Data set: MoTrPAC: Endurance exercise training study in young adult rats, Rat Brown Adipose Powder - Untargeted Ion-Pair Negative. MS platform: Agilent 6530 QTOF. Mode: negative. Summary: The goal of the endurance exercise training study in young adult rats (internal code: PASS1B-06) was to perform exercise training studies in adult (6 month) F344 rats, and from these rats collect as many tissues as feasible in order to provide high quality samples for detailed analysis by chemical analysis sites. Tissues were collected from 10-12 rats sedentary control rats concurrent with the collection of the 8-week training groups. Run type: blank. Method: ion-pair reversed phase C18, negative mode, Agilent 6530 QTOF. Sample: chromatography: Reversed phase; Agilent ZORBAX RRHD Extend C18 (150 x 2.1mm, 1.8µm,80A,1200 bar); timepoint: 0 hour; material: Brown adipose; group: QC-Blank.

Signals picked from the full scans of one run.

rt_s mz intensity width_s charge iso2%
363 660.907 1.8e3 7 - -
363 212.948 1.7e3 4 - -
364 464.988 4.6e3 7 - -
364 352.949 4.5e3 8 - -
364 162.890 4.1e3 8 - -
364 296.902 3.9e3 7 - -
364 494.934 3.8e3 6 - -
364 616.931 3.5e3 6 - -
364 534.926 3.2e3 7 - -
364 277.182 3.0e3 18 - -
364 536.914 2.9e3 8 - -
364 166.892 2.4e3 8 - -
364 454.916 2.2e3 8 - -
364 612.893 2.2e3 11 - -
364 194.961 2.0e3 12 - -
364 314.873 1.9e3 7 - -
364 538.905 1.8e3 10 - -
364 523.973 1.8e3 8 - -
364 716.917 1.7e3 6 - -
364 562.986 1.7e3 6 - -
364 274.921 1.6e3 6 - -
364 676.892 1.5e3 7 - -
364 590.881 1.5e3 8 - -
365 161.891 3.9e3 8 - -
365 163.891 3.3e3 8 - -
365 254.965 2.4e3 5 - -
365 698.928 1.8e3 6 - -
365 346.057 1.6e3 12 - -
365 682.943 1.5e3 10 - -
366 592.937 2.6e3 5 - -
366 94.926 1.8e3 6 - -
366 186.888 1.5e3 7 - -
367 210.931 4.2e3 13 - -
367 70.947 3.6e3 4 - -
367 136.893 3.0e3 7 - -
368 321.231 2.4e3 7 - -
368 101.062 2.3e3 4 - -
368 164.840 2.1e3 4 - -
368 72.944 2.0e3 4 - -
368 957.969 1.9e3 4 - -
369 316.950 3.6e3 10 - -
369 212.928 3.3e3 6 - -
369 92.929 2.9e3 7 - -
369 322.251 1.9e3 7 - -
370 456.934 2.7e3 14 - -
370 274.962 2.2e3 5 - -
370 498.931 1.9e3 8 - -
371 510.937 3.5e3 13 - -
371 356.966 2.6e3 14 - -
371 194.958 2.2e3 7 - -
372 408.983 3.9e3 11 - -
372 354.944 2.6e3 5 - -
372 175.963 2.1e3 14 - -
372 424.996 2.0e3 11 - -
372 610.905 2.0e3 17 - -
372 163.891 2.0e3 11 - -
372 588.007 1.7e3 19 - -
372 580.928 1.6e3 10 - -
373 604.972 4.2e3 12 - -
373 574.952 3.9e3 9 - -
373 662.989 3.3e3 12 - -
373 376.925 3.3e3 13 - -
373 418.958 3.2e3 4 - -
373 658.933 3.2e3 16 - -
373 700.928 3.1e3 12 - -
373 642.936 2.9e3 11 - -
373 716.927 2.6e3 12 - -
373 366.997 2.4e3 11 - -
373 512.916 2.3e3 10 - -
373 742.915 1.9e3 9 - -
373 388.030 1.8e3 19 - -
373 652.901 1.6e3 5 - -
373 577.927 1.5e3 13 - -
374 534.922 4.5e3 12 1 -
374 524.972 4.0e3 10 - -
374 618.920 3.8e3 12 - -
374 560.940 3.3e3 12 - -
374 438.963 2.9e3 16 - -
374 624.946 2.6e3 11 - -
374 410.934 2.6e3 10 - -
374 416.931 2.6e3 15 - -
374 514.956 2.5e3 12 - -
374 540.923 2.4e3 9 - -
374 676.913 2.4e3 9 - -
374 354.948 2.4e3 9 - -
374 276.960 2.3e3 19 - -
374 265.009 2.3e3 13 - -
374 520.952 2.2e3 28 - -
374 519.955 2.1e3 10 - -
374 486.972 2.0e3 10 - -
374 420.891 2.0e3 9 - -
374 314.875 1.9e3 10 - -
374 686.963 1.9e3 6 - -
374 274.920 1.9e3 9 - -
374 218.981 1.7e3 10 - -
374 537.920 1.6e3 11 - -
375 173.014 4.5e3 11 - -
375 558.952 4.4e3 10 - -
375 576.932 4.1e3 13 - -
375 616.933 3.8e3 9 - -
